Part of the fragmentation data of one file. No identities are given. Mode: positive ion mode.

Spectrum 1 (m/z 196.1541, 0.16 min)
strong (>30%): 196.1696
weak (<5%): 196.0638

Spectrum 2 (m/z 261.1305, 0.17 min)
strong (>30%): 261.1331
weak (<5%): 217.1049 243.1017

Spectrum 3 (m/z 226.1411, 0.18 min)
strong (>30%): 112.0503
medium (5-30%): 63.0061 87.0442 207.1834

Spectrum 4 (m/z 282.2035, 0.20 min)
strong (>30%): 250.1776 282.2038
weak (<5%): 264.1935

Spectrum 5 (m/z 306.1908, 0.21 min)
strong (>30%): 64.8527 66.8312 112.6876 124.6704 149.4972 206.7175 219.1741 220.6682 294.0309

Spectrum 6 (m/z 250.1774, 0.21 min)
strong (>30%): 250.1775
weak (<5%): 101.0596

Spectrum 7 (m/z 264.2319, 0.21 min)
strong (>30%): 219.1743
weak (<5%): 264.2314

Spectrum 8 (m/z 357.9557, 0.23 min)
strong (>30%): 88.0216 316.9294
medium (5-30%): 334.9398
weak (<5%): 74.0965

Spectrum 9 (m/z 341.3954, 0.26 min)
strong (>30%): 198.1853 216.1958
medium (5-30%): 100.1121 323.2689
weak (<5%): 83.0856 197.2007 241.1909 242.1751

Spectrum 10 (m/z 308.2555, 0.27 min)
strong (>30%): 308.2557
weak (<5%): 217.9303 217.9539

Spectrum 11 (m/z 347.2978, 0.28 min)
strong (>30%): 85.0284 347.2980
medium (5-30%): 183.1744 285.2058
weak (<5%): 95.0854 109.1013 147.1206

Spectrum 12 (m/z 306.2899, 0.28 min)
strong (>30%): 306.2900
weak (<5%): 125.1071 224.2120
